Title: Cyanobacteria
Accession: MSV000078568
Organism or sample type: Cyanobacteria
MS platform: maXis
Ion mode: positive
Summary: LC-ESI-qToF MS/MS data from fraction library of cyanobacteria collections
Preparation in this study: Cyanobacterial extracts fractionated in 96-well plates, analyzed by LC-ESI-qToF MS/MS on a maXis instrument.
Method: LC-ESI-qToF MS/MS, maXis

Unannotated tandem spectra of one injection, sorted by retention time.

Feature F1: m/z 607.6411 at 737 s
107.1011 16.6
132.9886 17.3
165.1220 17.3
202.1747 16.3
226.9537 31.3
229.1222 15.0
253.2192 16.9
265.9648 28.7
268.3067 15.6
269.1841 19.5
281.2950 15.3
282.3141 28.0
283.3199 15.0
294.9489 15.6
304.9802 16.6
311.2178 24.1
314.2544 16.9
323.2151 28.7
325.2302 15.6
348.2332 15.0
362.9291 16.3
366.4134 17.3
394.3020 15.3
401.9343 31.6
508.4420 17.6
520.5820 32.6
537.4186 15.6
545.4421 16.3
575.3066 15.6
590.6412 15.3
591.3523 15.6
603.8969 15.6
604.4054 15.6
604.4353 26.1
605.4238 100.0
605.5093 83.0

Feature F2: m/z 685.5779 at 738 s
134.9549 4.7
142.9331 4.2
191.1065 4.7
211.1668 4.7
221.0942 4.6
292.0606 4.8
321.1688 4.5
333.2839 4.2
355.0713 6.6
355.2850 4.4
357.1853 4.7
362.9329 4.4
388.3455 5.0
461.7979 4.1
469.3660 9.9
554.3615 4.7
589.4889 4.5
595.4460 4.5
600.9109 4.4
614.2905 4.4
619.4727 5.7
647.8673 4.9
664.9086 4.4
665.4584 6.8
682.4379 5.8
682.6462 4.2
682.9197 4.2
683.3582 4.6
683.4326 100.0
683.5153 8.9
685.5730 11.0

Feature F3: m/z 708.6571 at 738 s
142.9426 3.7
168.1159 4.2
217.0947 3.9
219.1429 3.4
226.9463 9.6
287.2216 3.6
368.9532 6.2
369.2207 3.8
430.9218 3.6
439.2044 28.3
439.4516 3.6
440.2045 8.5
441.1965 4.7
495.2642 100.0
496.2682 34.8
497.2718 16.2
498.2624 3.3
498.8916 4.5
536.4763 3.8
547.4729 3.4
551.3269 67.1
552.3292 26.6
553.3333 4.2
607.3854 22.3
608.3907 8.7
609.3977 4.6
662.4001 4.4
663.4506 68.9
664.4539 43.3
665.4636 14.9
684.9440 4.1
689.5969 3.3
705.4485 4.1
706.3995 3.4
706.4998 6.5
706.6066 3.4

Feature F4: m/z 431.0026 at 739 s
129.9697 7.0
132.0879 7.3
133.0845 5.9
149.0271 6.2
158.9610 18.4
158.9867 9.3
211.1263 10.0
226.9516 100.0
227.9524 19.2
231.0833 8.4
265.9643 5.3
287.1441 6.2
294.9308 6.2
320.8590 5.8
362.9226 4.9
371.2230 6.5
415.2510 11.0
428.2348 7.6
429.1587 5.3
429.2382 14.0
429.3166 20.7
429.3990 5.9

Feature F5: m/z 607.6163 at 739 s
109.1074 23.7
129.9908 20.6
149.1340 18.4
158.9624 46.9
183.0998 18.4
191.1037 25.0
226.9505 18.4
265.9601 36.4
277.2106 18.4
279.2288 20.6
282.3126 39.5
283.1659 19.3
283.3199 21.5
295.2589 22.4
323.2248 52.6
323.2693 19.7
324.2165 18.9
324.2467 28.1
325.1502 18.9
334.2072 22.4
362.9178 19.3
369.3469 21.5
374.3194 19.3
395.1585 22.4
405.8539 21.1
412.3898 18.9
469.9163 22.8
476.2939 20.2
486.3953 20.6
520.5787 25.4
537.3154 29.8
571.3741 21.5
604.4700 48.7
604.6236 22.4
605.4308 57.4
605.5018 100.0

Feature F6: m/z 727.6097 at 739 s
685.4374 100.0
686.4394 38.7
687.4401 11.5
688.4459 2.9
725.5079 1.0

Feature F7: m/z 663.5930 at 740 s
117.0898 7.7
152.0441 6.1
158.9610 8.6
179.0884 8.5
226.9497 12.2
253.1708 7.8
306.1889 6.5
311.2882 6.6
313.2060 7.0
344.2253 7.8
362.9274 16.4
364.1752 7.2
383.1397 16.4
384.1437 6.4
385.3039 6.2
394.1931 7.4
396.2104 7.2
439.2041 37.2
440.2073 27.0
473.2104 6.5
495.2671 100.0
496.2702 28.9
496.3577 7.0
497.2763 7.0
529.4255 21.1
530.4260 22.0
551.3292 28.6
552.3343 7.2
606.6299 6.9
607.3870 33.6
608.3839 8.0
620.4276 10.1
644.5529 6.2
660.6504 6.9
661.3646 7.2
661.5022 7.0

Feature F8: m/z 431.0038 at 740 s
158.9662 12.8
226.9518 100.0
227.9567 6.4
250.8807 5.7
261.1347 5.5
283.1117 5.3
294.9352 10.1
307.1123 5.3
311.2928 4.5
312.2979 5.1
362.9245 21.3
363.9361 7.3
415.2465 6.0
416.2527 6.0
428.3885 5.4
428.4791 5.5
429.2859 8.6
429.3177 16.2

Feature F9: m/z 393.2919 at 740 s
90.9757 34.2
108.0808 46.7
148.9369 40.8
151.0985 55.0
157.1028 41.7
158.9621 67.5
226.9549 100.0
261.1925 31.6
333.1851 35.8
351.1707 38.3
357.1093 44.2
389.9578 34.2
391.1844 30.8
391.2516 32.5

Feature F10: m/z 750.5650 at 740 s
107.9691 2.3
193.0419 2.3
245.1714 2.4
325.1623 5.9
419.2702 2.9
439.3630 2.3
441.2794 3.5
447.3879 2.8
447.9082 2.3
457.3310 2.5
495.2702 2.7
496.2540 4.4
529.4346 3.2
616.3952 2.8
620.4096 3.6
637.2850 2.9
683.4175 4.7
685.4363 26.5
686.4359 12.1
693.3460 6.7
694.3500 2.9
695.3454 6.6
696.3533 4.6
702.5247 2.5
709.3802 100.0
709.9741 2.3
710.3851 60.3
711.3798 59.2
711.5507 3.5
712.3810 18.6
713.3829 7.7
746.5322 2.4
747.4288 2.8
747.6393 3.5
747.8511 6.3
748.4472 3.4

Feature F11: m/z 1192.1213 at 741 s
217.1939 2.3
226.9514 5.6
264.9814 2.5
273.1045 2.3
275.2162 2.9
321.8748 2.6
331.1797 2.3
362.9345 2.5
373.0108 2.3
413.2257 2.4
419.3436 2.4
427.0264 2.5
430.9109 3.4
486.9429 2.9
512.4130 3.0
524.4776 4.2
525.3973 5.4
526.5544 4.5
527.5553 2.7
529.3418 2.5
529.4218 100.0
530.4238 29.4
531.4291 11.2
532.4252 4.0
535.4064 2.5
566.8851 3.9
628.2050 2.4
638.3947 3.1
663.4545 3.3
685.4379 18.1
686.4346 7.6
687.4381 4.7
988.7756 2.3
992.4391 2.6
1093.3630 2.4
1126.2732 2.5

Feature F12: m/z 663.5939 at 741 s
142.0610 5.4
158.9636 8.8
185.1268 4.8
196.1421 4.7
226.9522 6.6
240.1655 5.3
294.9470 4.9
303.1602 5.3
307.1120 12.0
307.1748 4.5
362.9273 8.1
383.1422 31.4
384.1447 11.7
385.4169 4.5
387.2472 4.3
390.3505 5.0
394.9200 4.3
430.9136 7.5
439.2015 65.1
440.2031 23.1
441.2150 6.9
495.2655 100.0
496.2690 29.7
497.2641 10.8
524.2448 5.0
529.4201 13.8
530.4316 6.4
551.3293 19.3
552.3233 11.1
607.3901 22.4
608.3959 22.8
609.4003 5.6
620.7065 4.5
660.4969 4.6
660.5374 7.8
661.4942 7.2

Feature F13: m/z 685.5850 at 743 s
683.4334 100.0

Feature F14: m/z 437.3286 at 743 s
167.0181 55.3
193.1578 53.7
240.1592 62.7
269.0648 68.7
306.1955 55.3
316.1458 67.2
324.7832 56.7
371.1693 83.6
406.2214 58.2
417.2555 52.3
434.2185 86.6
434.2932 100.0
435.2829 50.8
435.3138 56.7
435.4384 73.2

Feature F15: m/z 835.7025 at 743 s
158.9636 3.0
171.0603 4.5
172.0727 2.8
173.0784 100.0
173.1146 6.9
174.0846 5.5
174.1330 3.9
175.1224 3.3
176.1437 7.8
179.1574 2.8
226.9513 19.9
233.2319 3.2
258.1623 2.7
287.0184 2.9
362.9250 5.8
430.9176 5.9
498.8994 4.0
519.3903 3.7
548.3793 2.9
566.8859 13.7
570.5829 3.0
594.8275 2.7
634.8748 4.7
645.4668 4.8
685.4233 4.4
685.4567 7.4
697.9642 2.7
702.8618 4.7
770.8378 3.2
771.4716 5.4
824.0580 3.6
831.4731 4.4
831.6247 3.7
833.5240 3.4
833.5771 3.2
833.6427 12.1

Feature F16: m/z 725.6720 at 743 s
685.4374 100.0
686.4407 41.6
687.4426 10.3
688.4429 1.2

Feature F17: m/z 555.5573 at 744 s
107.0859 55.5
135.0030 52.2
141.0501 43.3
188.1112 44.5
197.1353 50.0
227.2601 65.5
235.2113 51.1
251.2020 42.2
254.2861 48.9
260.1161 48.9
275.1400 48.9
277.1404 83.3
278.2843 42.2
287.2746 44.5
301.2162 44.5
347.1623 41.1
352.8934 45.6
384.2028 47.8
385.8309 58.9
385.9012 51.1
386.3078 41.1
429.3150 45.6
455.2138 44.5
469.1973 41.1
471.2071 43.3
537.4334 47.8
551.8186 53.3
552.3625 100.0
552.5527 43.3
552.6071 57.8
552.8053 56.7
553.2831 90.0
553.3551 67.8
553.3953 56.7
553.4984 43.3
553.8771 45.6

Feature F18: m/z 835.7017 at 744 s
106.9460 3.6
158.9618 4.9
171.0615 5.6
172.0727 3.9
172.0910 3.3
172.9953 2.7
173.0785 100.0
174.0840 12.5
174.1526 3.1
175.0821 6.6
175.1232 4.1
176.1455 4.5
177.1046 3.2
226.9507 35.8
252.1300 3.6
265.9601 4.1
311.9181 3.1
345.1752 2.9
362.9293 6.2
387.1570 3.5
406.4580 2.8
427.3631 3.4
430.9153 8.0
431.9452 3.4
473.0973 2.9
527.9275 3.4
550.4313 3.1
566.8826 2.8
634.8785 5.9
699.4789 4.3
702.8628 5.5
765.5770 2.8
770.8526 6.4
772.4946 3.6
831.6837 3.7
833.6490 19.1

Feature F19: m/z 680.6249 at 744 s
137.0940 2.8
158.9636 3.3
161.1309 3.0
173.0770 7.1
226.9620 3.2
249.1783 2.8
381.1590 3.1
383.1360 9.1
384.1471 5.1
439.2030 27.1
440.2063 12.2
460.7067 2.8
477.3393 2.8
495.2141 5.5
495.2670 75.5
496.2683 36.2
497.2651 10.4
498.2681 3.1
513.1423 3.0
551.3251 29.4
552.3299 16.8
553.3367 3.5
607.3914 15.2
608.3946 7.1
613.3345 7.9
637.4109 3.0
643.8905 2.8
663.4542 100.0
664.1439 3.0
664.4600 50.7
665.4594 10.1
677.3196 3.7
677.4254 3.8
677.5361 4.4
678.4856 3.7
678.5416 4.2

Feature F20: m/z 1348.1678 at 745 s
148.9270 5.6
158.9636 6.5
209.1210 5.6
226.9536 9.7
265.9569 7.2
327.0426 7.3
381.1551 6.4
388.2147 5.5
401.9377 6.5
411.1811 7.9
422.8749 5.6
430.9127 6.1
441.1410 6.9
447.8907 7.5
483.0686 5.9
498.8990 5.6
511.4085 6.4
566.9053 5.8
648.4375 5.9
682.3820 5.9
683.3699 5.8
683.8484 6.1
685.4343 100.0
686.4417 22.9
687.4388 11.9
725.3682 5.6
741.8862 6.2
758.9080 6.8
960.2586 9.2
996.3092 6.2
1015.2271 5.8
1123.2555 5.9
1178.8086 6.5
1199.7161 5.9
1210.7200 6.1
1217.7684 6.2

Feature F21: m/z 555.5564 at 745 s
121.1066 37.4
226.9504 52.7
233.0798 27.3
240.2824 33.3
251.2047 26.7
264.2656 26.0
275.1959 26.0
277.1404 34.0
277.2131 28.0
282.9505 27.3
283.2284 28.0
287.1901 41.3
301.2090 30.7
331.1935 34.0
335.3453 33.3
361.2567 42.0
362.9416 27.3
377.1411 28.0
391.0266 30.0
420.9048 26.0
422.2284 27.3
433.0829 28.0
450.2855 26.7
497.2393 28.7
510.4258 30.7
515.1903 26.7
535.5021 31.3
539.9222 30.0
552.3575 100.0
552.5357 26.7
552.5902 26.0
552.9078 26.0
553.3666 55.4
553.4246 97.3
553.4955 37.4
553.6125 38.0

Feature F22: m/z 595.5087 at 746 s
95.0861 25.5
115.0702 22.3
133.0840 28.2
139.0743 23.9
226.9516 52.6
269.2638 21.3
282.3096 25.5
284.2875 22.9
292.9544 29.3
303.1321 29.3
304.2382 22.9
311.2155 25.5
317.2161 26.6
362.9274 25.5
405.1671 26.6
407.2725 25.0
426.8570 23.9
464.5109 26.1
483.3876 22.9
492.5570 28.2
493.5591 21.3
494.5753 22.9
499.3866 38.8
500.3945 21.8
509.2713 21.3
513.1780 24.5
520.5832 32.4
525.2870 100.0
527.2935 27.7
555.4606 23.4
560.4049 21.8
591.4059 22.9
592.3856 27.7
592.8730 22.9
593.3793 25.0
593.4698 35.1

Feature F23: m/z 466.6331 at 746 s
166.0859 33.6
195.0038 32.1
203.1391 31.3
215.2537 31.3
226.9493 26.7
242.2823 27.5
255.2356 32.1
260.9348 36.6
265.9623 55.0
270.2769 27.5
275.1695 27.5
293.2133 37.4
298.3565 40.5
362.1914 38.9
362.9377 26.7
382.4067 35.1
393.1975 33.6
427.2805 31.3
450.2644 27.5
463.1867 27.5
463.2757 42.0
463.3095 40.5
463.4991 20.6
463.7779 100.0
464.2883 38.9
464.5259 27.5
464.7706 51.9

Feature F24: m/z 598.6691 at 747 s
93.0695 12.1
135.0840 14.9
135.1141 22.5
158.9648 17.8
178.1204 12.4
186.0946 12.4
205.1946 16.1
215.1805 17.6
223.1993 18.1
226.9515 72.1
233.1878 17.8
251.2014 100.0
252.2129 14.9
253.2100 12.6
264.7611 11.9
269.2093 29.0
293.2186 13.4
294.9414 13.4
341.7439 11.9
359.2782 11.9
362.9314 18.1
430.9158 30.7
498.9364 12.6
501.3925 16.3
513.2460 12.9
529.4190 16.3
547.5252 12.1
553.4807 36.9
554.4930 17.8
578.4446 13.9
582.0568 12.1
595.3827 75.8
596.3910 56.9
596.4891 18.8
596.5234 21.5
596.6387 26.5

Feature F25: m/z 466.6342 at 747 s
130.1555 30.3
139.0745 39.3
158.9622 37.7
160.9669 28.7
197.9714 37.7
203.0515 36.1
214.2538 55.7
226.9605 45.9
242.2847 30.3
242.9271 29.5
265.9655 33.6
292.9174 28.7
309.1344 37.7
325.0560 39.3
362.9345 33.6
371.2105 33.6
397.1852 29.5
433.4521 28.7
440.3518 28.7
463.2131 31.1
463.2737 100.0
463.3123 36.9
463.4977 34.4
463.7812 31.1
464.1343 41.8
464.1643 31.1
464.2624 61.5
464.3151 22.1
464.4430 32.0
464.5174 38.5
464.7904 39.3

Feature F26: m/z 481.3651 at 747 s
177.1153 44.1
199.1660 37.6
226.9465 81.7
242.2824 38.7
243.2900 43.0
243.9391 52.7
270.3198 51.6
281.9043 40.9
282.2786 48.4
292.1721 49.5
299.0589 44.1
301.1819 59.1
308.8686 52.7
321.1576 46.3
326.3092 39.8
343.1702 42.0
347.0662 42.0
359.1236 49.5
381.1282 38.7
416.3052 50.5
419.2334 38.7
437.4839 52.7
441.3002 100.0
441.3921 42.0
442.2981 46.3
445.2925 44.1
450.2144 42.0
478.3967 58.1
478.5620 45.2
479.2471 48.4
481.3606 79.6

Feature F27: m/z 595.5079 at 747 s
158.9637 25.0
167.1417 25.5
169.1232 25.0
187.0050 23.0
191.1858 24.5
216.1745 27.6
217.1102 27.0
226.9505 100.0
233.1935 28.6
245.2274 25.0
251.1986 70.9
252.2060 25.0
254.2864 26.0
269.2075 26.0
274.1806 25.5
274.8466 27.6
299.1583 27.6
312.1292 24.5
319.1532 24.0
325.0596 24.0
331.1795 25.0
341.0945 23.0
362.9286 29.1
371.2451 26.0
458.2887 23.5
470.4441 26.0
509.2693 53.6
512.3228 23.0
513.4313 25.0
516.7911 23.0
525.2892 85.2
527.3018 30.6
547.2688 24.0
551.5970 28.1
553.4860 51.0
593.3600 24.5

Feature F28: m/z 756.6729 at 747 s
94.0666 11.9
97.0873 5.2
131.0833 4.3
157.1003 4.4
158.9606 7.8
214.1403 4.3
216.9241 4.8
226.9514 10.3
263.1544 8.3
265.9598 4.4
283.1953 4.8
284.0732 5.2
339.1936 4.3
362.9319 6.4
424.2799 5.0
572.3194 4.3
618.4248 4.4
619.4631 4.4
632.4759 4.8
685.4362 9.4
685.4922 5.1
686.4413 10.2
687.4355 5.9
695.3464 8.8
696.3489 8.0
701.4437 5.0
710.3880 7.6
711.3827 50.8
712.3842 100.0
712.5063 5.6
713.3878 44.3
714.3853 14.2
715.3992 6.2
753.4072 6.4
754.4226 6.7
754.5624 5.5

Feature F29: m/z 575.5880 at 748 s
108.0892 8.7
143.0876 8.4
225.2195 11.0
226.9578 8.7
229.1469 8.4
232.1913 9.3
232.9786 7.8
257.2046 7.8
291.1915 100.0
291.2422 8.4
292.1934 18.8
293.2210 8.0
320.2922 8.0
331.1945 9.5
355.2509 8.0
362.9275 9.3
372.8383 8.4
397.8642 8.7
437.2266 8.6
442.3087 10.2
458.9456 8.2
476.2760 8.4
505.4255 12.6
508.3455 8.9
534.3578 8.2
536.4756 7.8
547.5933 9.3
555.5002 11.3
557.4540 25.5
558.4543 19.3
564.1669 8.4
572.4390 17.3
572.8345 8.0
573.3272 11.5
573.3676 9.5
573.4482 24.3

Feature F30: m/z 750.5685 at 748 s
653.3222 1.1
655.3232 1.0
685.4363 1.6
693.3512 4.3
694.3499 1.5
695.3433 2.4
696.3547 2.0
709.3823 100.0
710.3847 35.9
711.3821 48.1
712.3834 15.4
713.3884 5.6

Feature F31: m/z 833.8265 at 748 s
135.0056 8.2
158.9665 15.5
171.0593 8.2
172.0862 8.6
173.0778 100.0
174.0826 11.4
199.1804 9.7
226.9527 87.0
255.0520 8.2
257.0993 12.0
265.9575 13.4
281.1736 8.6
283.1555 9.7
379.1852 8.6
418.0208 12.0
433.1504 9.0
453.2557 8.4
509.3779 8.8
538.3530 9.0
545.4132 9.5
566.8915 26.3
574.4691 9.2
581.4532 14.5
582.4706 12.6
596.8347 9.0
621.5011 8.8
626.8450 9.3
634.8873 13.4
702.8702 9.2
765.5677 10.3
770.8453 8.4
792.6753 8.6
811.2187 8.4
817.6068 10.1
831.6424 12.8
832.2933 9.7

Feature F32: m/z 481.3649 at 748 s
185.1272 57.2
188.1035 34.8
212.2348 34.8
214.0736 33.0
256.2896 33.0
260.9260 43.8
282.8208 38.4
295.1595 45.5
347.9940 32.2
349.8971 33.9
375.1933 35.7
377.1885 35.7
410.4360 37.5
420.2613 40.2
439.1675 42.9
441.2969 61.6
442.2961 33.0
465.7997 45.5
478.5410 100.0
479.2408 72.3
479.4141 37.5
479.4904 35.7
479.5339 37.5
479.7823 41.1

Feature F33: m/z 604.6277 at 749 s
141.0859 32.4
150.1219 33.1
189.1227 37.5
221.9794 40.5
226.9555 39.7
237.1628 34.5
250.2039 29.4
253.0160 31.6
265.9608 72.8
294.9510 40.5
317.2052 43.4
318.2195 32.4
327.1693 33.8
344.2294 33.1
350.2731 30.1
359.2750 46.3
359.3014 30.1
401.9293 34.5
403.9357 34.5
404.3557 33.8
419.2381 32.4
462.3877 29.4
469.9284 58.1
497.3206 40.5
520.5984 28.7
523.5905 33.1
537.2686 31.6
539.4107 33.1
600.6249 33.8
601.4861 70.6
601.6208 32.4
602.3763 33.8
602.4291 32.4
602.4932 100.0
602.5909 31.6
602.8189 38.2

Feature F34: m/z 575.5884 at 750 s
92.0608 13.2
95.0883 14.5
97.0993 15.5
119.0878 15.8
149.0999 26.8
158.9691 18.4
189.0927 13.9
226.9548 22.6
227.2038 14.2
232.9926 17.1
235.2050 16.5
238.2243 13.5
243.9460 15.5
253.2123 41.6
279.2319 14.2
291.1936 100.0
292.2023 37.1
294.2169 15.8
327.2523 14.2
329.0942 17.4
346.7927 18.7
351.3428 16.5
408.2985 13.9
432.3311 12.9
481.4227 14.5
489.4276 14.2
497.4141 14.8
508.7407 13.5
533.4647 25.8
557.4597 44.5
559.4540 14.5
571.5545 16.5
572.4269 13.2
573.3538 26.8
573.4786 39.7
573.8497 15.8

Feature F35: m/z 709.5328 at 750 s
157.0532 5.6
173.0764 8.8
219.0927 6.1
226.9532 12.0
251.1669 5.2
287.1338 5.2
362.2873 5.0
362.9308 10.1
383.1392 6.0
430.9185 8.3
439.2010 15.7
440.2026 7.0
450.1435 5.0
495.2657 100.0
496.2716 22.1
497.2806 7.3
551.3315 23.1
552.3296 15.3
553.3366 5.9
575.4688 18.8
607.3856 15.1
608.3992 8.3
634.8649 6.2
639.4201 6.2
640.4018 5.7
644.4150 5.9
645.5005 7.0
646.2473 5.2
663.4531 60.0
664.4631 27.0
665.4666 6.7
665.5857 5.0
667.3373 5.0
706.4022 7.1
707.4384 8.9
707.5087 6.5

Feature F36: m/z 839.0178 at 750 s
158.9624 19.2
165.1288 5.5
173.0780 9.3
176.1402 7.5
226.9529 100.0
227.9607 6.3
229.0761 5.6
239.0696 6.2
267.0556 5.6
306.1720 5.7
362.9261 13.2
366.2101 6.7
375.1010 6.1
380.9543 5.9
430.9168 24.5
440.1440 6.1
492.3857 6.2
498.8976 7.5
555.4357 8.6
566.8885 21.7
571.4404 5.9
576.4312 6.6
634.8700 14.6
637.3978 6.0
702.8692 16.6
706.4816 5.7
711.3714 6.0
713.7562 5.7
770.8542 13.4
771.5014 7.5
772.5041 7.0
834.6490 24.8
835.4086 7.4
835.6605 25.8
836.6539 10.3
837.4616 8.2

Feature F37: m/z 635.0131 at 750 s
99.0797 9.6
109.0679 8.3
158.9637 40.7
169.0536 10.8
224.9749 7.9
226.9507 88.2
235.1723 10.4
284.2852 9.6
287.1878 9.3
294.9465 9.1
296.3264 8.7
336.2681 9.8
362.9294 100.0
379.1895 11.8
397.1979 9.3
430.9137 74.8
431.9175 8.9
432.9344 9.8
456.4726 11.4
498.9026 24.4
530.4556 8.7
531.4368 8.3
567.4567 8.1
568.9269 8.7
569.3109 13.8
591.3175 9.3
599.3703 9.1
618.4545 8.7
631.5278 7.9
631.5718 17.5
632.4893 11.8
632.5530 14.8
632.6674 9.3
633.1079 9.6
633.4040 8.5
633.4996 22.6

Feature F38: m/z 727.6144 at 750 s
131.0972 3.6
158.9565 3.1
174.0783 3.2
214.1087 3.4
218.9366 3.5
226.9525 5.5
252.9782 3.7
281.9049 3.4
293.3063 3.3
315.1109 4.0
320.8628 3.6
327.3279 3.6
428.0927 3.3
480.2708 3.8
496.8596 3.4
560.4587 3.3
575.4592 7.0
585.4376 3.2
588.5662 3.2
589.8896 4.1
594.8243 7.0
658.3760 6.7
681.5421 4.1
685.4385 100.0
685.7197 3.4
686.4436 52.2
687.4465 18.9
688.4521 5.9
691.5834 3.2
713.6127 3.6
723.4989 4.5
724.6255 3.8
725.4301 3.5
725.4835 4.9
725.5447 6.6
725.6091 4.3

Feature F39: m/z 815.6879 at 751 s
107.9714 18.0
131.0129 17.7
150.1283 100.0
150.1562 20.3
158.9616 25.6
171.1114 16.5
191.9297 22.5
226.9541 39.1
239.9688 19.9
265.9706 15.8
311.9295 15.8
321.1262 15.4
367.2008 33.8
378.8987 15.8
379.2164 15.8
454.2053 16.9
459.0951 15.4
461.1523 21.8
474.9484 16.2
541.9140 18.4
546.4820 26.3
555.4326 18.8
575.4570 30.4
580.5181 15.4
613.3438 16.9
667.1729 17.3
677.4602 18.4
678.9059 19.5
679.4659 16.2
681.4330 18.0
711.3979 16.5
752.5433 19.5
812.4437 16.9
813.5903 27.1
813.6356 21.0
813.7146 19.2

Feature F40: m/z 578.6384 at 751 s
95.1219 3.9
107.1087 4.3
136.1509 3.9
147.1476 3.8
151.1843 3.2
189.1352 3.4
201.0720 3.6
211.2486 3.2
219.2625 4.2
225.2767 3.3
226.9953 3.8
235.2554 5.8
236.2666 4.3
242.7894 3.9
253.2699 12.9
291.2540 9.4
293.0306 3.6
309.3434 3.3
312.3044 3.5
376.3641 3.3
378.9916 3.5
385.2878 4.2
398.3609 3.3
405.9189 3.5
442.3349 3.3
509.3639 3.3
513.1795 3.2
533.5642 8.7
534.5748 3.8
561.6024 3.3
563.5580 3.2
575.4864 3.2
575.5866 77.9
576.5917 48.4
577.0100 3.2
578.6365 100.0

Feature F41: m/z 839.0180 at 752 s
158.9986 19.9
165.0536 5.3
173.1163 7.4
223.1663 5.5
226.9995 100.0
265.1671 5.2
294.9997 5.9
321.9287 6.0
363.0022 14.6
363.0494 5.9
431.0101 19.3
463.1829 5.1
499.0064 18.1
524.5464 6.9
546.5357 7.3
555.5643 11.1
567.0095 36.9
568.0059 6.9
569.0543 6.8
581.9611 5.3
582.5882 5.9
613.6007 5.8
633.5488 6.7
635.0063 15.3
637.5244 5.8
648.5959 5.5
662.5409 5.5
703.0163 21.8
725.6353 5.7
771.0123 6.4
789.6964 5.8
834.8350 19.0
835.8337 29.0
836.6106 6.4
836.8329 9.3
839.0242 10.2

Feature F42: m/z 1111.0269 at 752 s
92.8685 9.9
159.0012 19.2
226.9985 38.8
244.0033 11.2
280.2525 12.8
285.1205 10.4
295.0012 9.7
295.0541 10.4
363.0077 38.3
365.0047 12.1
431.0051 52.2
455.4169 9.5
499.0080 24.2
499.0822 12.3
514.0589 11.9
547.5317 9.9
549.5918 10.6
555.5593 23.1
567.0158 20.9
575.5867 100.0
576.5896 52.0
577.5847 23.6
579.7533 9.7
581.5850 11.0
600.6320 10.1
637.5497 11.0
651.1628 12.3
764.9308 9.7
778.7185 10.1
907.0196 21.6
975.0303 34.1
975.3150 9.9
976.0141 12.1
1009.0551 10.1
1078.7664 9.9
1111.0286 19.2
